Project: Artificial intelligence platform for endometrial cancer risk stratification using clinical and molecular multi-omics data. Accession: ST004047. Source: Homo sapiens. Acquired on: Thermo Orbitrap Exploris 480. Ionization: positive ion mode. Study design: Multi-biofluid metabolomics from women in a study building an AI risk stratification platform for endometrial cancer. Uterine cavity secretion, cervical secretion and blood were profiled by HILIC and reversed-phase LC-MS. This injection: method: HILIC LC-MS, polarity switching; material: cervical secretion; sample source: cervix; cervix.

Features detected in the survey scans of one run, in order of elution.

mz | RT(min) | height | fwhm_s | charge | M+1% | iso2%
142.123 | 0.62 | 3.0e6 | 7 | - | - | -
623.500 | 0.62 | 2.8e6 | 3 | - | - | -
363.289 | 0.62 | 2.0e6 | 3 | - | - | -
850.603 | 0.62 | 1.9e6 | 3 | - | - | -
436.259 | 0.62 | 1.4e6 | 5 | - | - | -
99.081 | 0.62 | 1.3e6 | 5 | - | - | -
575.412 | 0.63 | 3.1e6 | 3 | - | - | -
371.227 | 0.63 | 2.7e6 | 4 | - | - | -
489.366 | 0.63 | 2.7e6 | 5 | - | - | -
948.546 | 0.63 | 2.2e6 | 3 | 1 | 83 | -
468.315 | 0.63 | 1.8e6 | 5 | - | - | -
226.144 | 0.63 | 1.6e6 | 5 | - | - | -
296.242 | 0.63 | 1.5e6 | 3 | - | - | -
274.217 | 0.63 | 9.7e5 | 8 | - | - | -
324.217 | 0.63 | 9.5e5 | 7 | - | - | -
605.488 | 0.63 | 9.5e5 | 9 | - | - | -
644.368 | 0.65 | 1.7e6 | 3 | - | - | -
334.223 | 0.65 | 1.4e6 | 5 | - | - | -
525.398 | 0.65 | 1.2e6 | 3 | - | - | -
589.493 | 0.65 | 9.2e5 | 6 | - | - | -
269.129 | 0.65 | 9.2e5 | 3 | - | - | -
432.257 | 0.66 | 2.9e6 | 3 | - | - | -
370.201 | 0.66 | 2.1e6 | 7 | - | - | -
512.389 | 0.66 | 2.0e6 | 3 | - | - | -
250.202 | 0.66 | 1.9e6 | 3 | - | - | -
70.495 | 0.66 | 1.9e6 | 3 | - | - | -
432.347 | 0.66 | 1.8e6 | 3 | - | - | -
415.253 | 0.66 | 1.7e6 | 4 | - | - | -
533.367 | 0.66 | 1.5e6 | 3 | - | - | -
409.343 | 0.66 | 1.1e6 | 3 | - | - | -
299.259 | 0.67 | 3.1e6 | 2 | - | - | -
481.363 | 0.67 | 2.8e6 | 3 | - | - | -
448.232 | 0.67 | 2.3e6 | 3 | - | - | -
832.463 | 0.67 | 1.5e6 | 3 | - | - | -
390.189 | 0.67 | 1.5e6 | 3 | - | - | -
155.107 | 0.67 | 1.4e6 | 11 | - | - | -
469.363 | 0.67 | 1.3e6 | 3 | - | - | -
358.220 | 0.67 | 1.3e6 | 3 | - | - | -
795.515 | 0.67 | 1.2e6 | 5 | - | - | -
305.222 | 0.67 | 9.7e5 | 5 | - | - | -
300.178 | 0.68 | 2.9e6 | 3 | - | - | -
679.440 | 0.68 | 2.9e6 | 3 | - | - | -
435.358 | 0.68 | 2.7e6 | 4 | - | - | -
350.230 | 0.68 | 2.5e6 | 4 | - | - | -
577.394 | 0.68 | 2.2e6 | 3 | - | - | -
834.476 | 0.68 | 2.0e6 | 3 | - | - | -
303.178 | 0.68 | 1.8e6 | 2 | - | - | -
639.340 | 0.68 | 1.6e6 | 3 | - | - | -
313.274 | 0.68 | 1.5e6 | 3 | - | - | -
317.211 | 0.68 | 1.0e6 | 5 | - | - | -
192.159 | 0.69 | 2.1e6 | 4 | - | - | -
174.149 | 0.69 | 1.4e6 | 5 | - | - | -
86.097 | 0.69 | 1.1e6 | 4 | - | - | -
160.097 | 0.69 | 1.1e6 | 6 | - | - | -
151.112 | 0.69 | 6.9e5 | 4 | - | - | -
565.334 | 0.70 | 2.7e6 | 3 | - | - | -
363.249 | 0.70 | 2.2e6 | 3 | - | - | -
714.421 | 0.70 | 1.6e6 | 3 | - | - | -
465.369 | 0.70 | 1.4e6 | 5 | - | - | -
657.505 | 0.70 | 1.2e6 | 3 | - | - | -
619.259 | 0.70 | 8.6e5 | 7 | - | - | -
642.484 | 0.70 | 8.0e5 | 5 | - | - | -
497.359 | 0.70 | 7.8e5 | 4 | - | - | -
576.395 | 0.71 | 2.7e6 | 2 | - | - | -
505.361 | 0.71 | 1.6e6 | 7 | - | - | -
352.246 | 0.72 | 2.1e6 | 5 | - | - | -
620.421 | 0.73 | 2.5e6 | 3 | - | - | -
752.514 | 0.73 | 2.0e6 | 4 | - | - | -
547.336 | 0.73 | 1.6e6 | 3 | - | - | -
270.243 | 0.73 | 1.1e6 | 3 | - | - | -
447.359 | 0.74 | 1.8e6 | 3 | - | - | -
154.123 | 0.74 | 1.7e6 | 4 | - | - | -
503.304 | 0.77 | 2.0e6 | 3 | - | - | -
815.633 | 0.78 | 2.9e6 | 2 | - | - | -
825.656 | 0.78 | 2.9e6 | 2 | - | - | -
754.573 | 0.78 | 2.9e6 | 2 | - | - | -
185.077 | 0.78 | 2.4e6 | 2 | - | - | -
837.621 | 0.78 | 2.2e6 | 2 | - | - | -
876.683 | 0.78 | 2.1e6 | 3 | - | - | -
730.574 | 0.78 | 2.0e6 | 2 | - | - | -
583.508 | 0.78 | 1.7e6 | 2 | - | - | -
169.134 | 0.79 | 2.9e6 | 5 | - | - | -
554.364 | 0.80 | 3.1e6 | 2 | - | - | -
576.377 | 0.80 | 2.9e6 | 3 | 2 | 59 | -
328.212 | 0.80 | 7.4e5 | 4 | - | - | -
598.390 | 0.81 | 1.9e6 | 6 | 2 | 63 | -
215.125 | 0.81 | 1.0e6 | 5 | - | - | -
813.683 | 0.81 | 9.4e5 | 3 | 1 | 74 | -
811.667 | 0.81 | 9.0e5 | 3 | 1 | 66 | -
320.256 | 0.81 | 5.6e5 | 5 | - | - | -
263.237 | 0.81 | 5.2e5 | 7 | - | - | -
347.183 | 0.81 | 4.5e5 | 5 | - | - | -
602.522 | 0.81 | 4.3e5 | 4 | - | - | -
80.050 | 0.81 | 4.0e5 | 5 | - | - | -
458.472 | 0.82 | 2.7e6 | 5 | 1 | 39 | -
143.081 | 0.82 | 2.0e6 | 10 | - | - | -
114.091 | 0.82 | 6.7e5 | 8 | - | - | -
318.240 | 0.82 | 6.6e5 | 5 | - | - | -
297.262 | 0.82 | 6.3e5 | 9 | - | - | -
81.070 | 0.82 | 4.4e5 | 7 | - | - | -
